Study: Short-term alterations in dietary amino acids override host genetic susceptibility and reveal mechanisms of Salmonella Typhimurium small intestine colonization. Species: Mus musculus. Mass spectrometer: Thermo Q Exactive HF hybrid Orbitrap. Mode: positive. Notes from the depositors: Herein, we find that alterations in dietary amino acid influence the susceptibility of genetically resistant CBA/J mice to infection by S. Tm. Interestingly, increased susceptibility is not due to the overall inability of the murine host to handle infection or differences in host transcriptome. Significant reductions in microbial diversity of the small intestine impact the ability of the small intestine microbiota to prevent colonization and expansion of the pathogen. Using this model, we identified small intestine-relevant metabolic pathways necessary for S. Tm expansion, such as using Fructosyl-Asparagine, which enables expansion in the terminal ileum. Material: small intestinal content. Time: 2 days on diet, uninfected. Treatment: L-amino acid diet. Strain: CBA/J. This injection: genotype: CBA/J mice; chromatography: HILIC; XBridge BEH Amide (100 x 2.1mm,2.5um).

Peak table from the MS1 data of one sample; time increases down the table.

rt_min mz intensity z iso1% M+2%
7.27 318.1660 1.8e6 - - -
7.27 336.2260 7.6e5 2 43 -
7.27 741.4869 6.5e5 - - -
7.28 470.3339 1.2e6 1 28 -
7.28 306.1660 8.6e5 - - -
7.28 391.2186 8.2e5 1 17 -
7.28 660.3566 5.3e5 1 30 -
7.28 563.3167 5.2e5 2 49 -
7.28 74.0964 3.6e6 - - -
7.29 129.1022 5.3e5 - - -
7.29 413.2028 6.9e5 1 25 -
7.30 899.9506 6.2e5 2 87 -
7.30 531.3139 5.3e5 - - -
7.30 888.9596 3.2e6 2 84 -
7.30 359.2652 2.7e6 1 19 -
7.30 716.4123 1.0e6 1 37 -
7.30 745.4464 8.1e5 2 87 -
7.30 688.3626 7.2e5 1 38 -
7.30 597.8637 5.9e5 1 34 -
7.30 569.4022 5.7e5 1 41 -
7.30 990.2335 5.6e5 - - -
7.30 280.1297 9.3e5 - - -
7.30 501.3395 6.2e5 1 30 -
7.31 561.3429 6.8e5 1 37 -
7.32 496.2878 8.0e5 1 26 -
7.32 244.1293 7.7e5 1 16 -
7.32 374.2034 7.3e5 - - -
7.32 296.1242 5.7e5 - - -
7.32 673.3954 2.9e6 2 73 -
7.32 419.2135 5.9e5 1 21 -
7.32 280.1480 5.7e5 - - -
7.32 343.1975 5.6e5 - - -
7.33 674.3983 9.1e5 - - -
7.33 670.3341 7.8e5 1 36 -
7.33 588.4164 5.6e5 1 20 -
7.34 161.0922 2.5e6 - - -
7.34 486.3400 5.1e5 - - -
7.35 587.4127 1.8e6 - - -
7.35 74.0600 1.4e6 - - -
7.35 316.1503 1.1e6 - - -
7.35 581.2531 5.8e5 - - -
7.35 234.1337 5.6e5 - - -
7.35 855.5082 5.0e5 2 83 -
7.36 244.1181 9.0e5 - - -
7.37 74.0964 3.6e6 - - -
7.37 438.7505 2.9e6 2 46 -
7.37 344.1340 1.4e6 - - -
7.37 792.4104 9.1e5 1 43 -
7.38 876.4935 1.9e6 1 44 -
7.38 233.1133 1.3e6 - - -
7.38 340.1980 6.8e5 1 20 -
7.38 618.3090 6.8e5 - - -
7.38 559.3563 6.3e5 - - -
7.38 588.8712 5.6e5 - - -
7.38 216.1232 9.7e5 - - -
7.38 425.2505 5.9e5 1 22 -
7.38 418.2295 5.1e5 1 18 -
7.39 444.3180 1.2e6 1 23 -
7.39 278.1201 9.0e5 - - -
7.39 70.0332 7.2e5 - - -
7.39 458.3085 7.0e5 - - -
7.39 331.1974 6.9e5 1 17 -
7.39 402.2347 5.6e5 - - -
7.39 132.0768 1.3e6 - - -
7.39 457.2405 5.7e5 1 17 -
7.39 232.1293 5.6e5 - - -
7.40 977.0785 1.3e6 1 56 -
7.40 798.5081 7.6e5 1 43 -
7.40 278.1323 5.5e5 - - -
7.40 282.1428 1.5e6 - - -
7.40 276.1556 1.1e6 1 13 -
7.40 818.4220 5.9e5 2 70 -
7.41 278.1162 8.0e5 - - -
7.41 278.1143 7.1e5 - - -
7.41 968.0932 5.3e5 - - -
7.41 303.1662 8.7e5 - - -
7.42 977.5802 1.2e6 - - -
7.42 370.7280 1.8e6 2 33 -
7.42 333.1767 1.6e6 - - -
7.42 967.5918 1.4e6 - - -
7.42 205.1184 1.3e6 - - -
7.42 740.4486 1.0e6 1 41 -
7.42 336.0954 8.8e5 - - -
7.42 288.1552 6.9e5 - - -
7.42 234.1337 6.0e5 - - -
7.42 506.2281 5.5e5 - - -
7.43 245.1133 1.5e6 1 19 -
7.43 362.1920 6.7e5 1 18 -
7.43 812.4232 6.1e5 2 88 -
7.43 644.8488 5.3e5 - - -
7.43 280.1479 6.8e5 - - -
7.43 278.1320 6.0e5 - - -
7.44 74.0964 3.5e6 - - -
7.44 902.4648 2.9e6 2 92 -
7.44 344.0618 1.1e6 1 16 -
7.44 644.3477 7.3e5 - - -
7.44 913.4563 5.6e5 2 140 -
7.44 601.2118 1.6e6 1 27 -
7.44 887.5183 1.2e6 - - -
7.44 345.1881 9.4e5 - - -
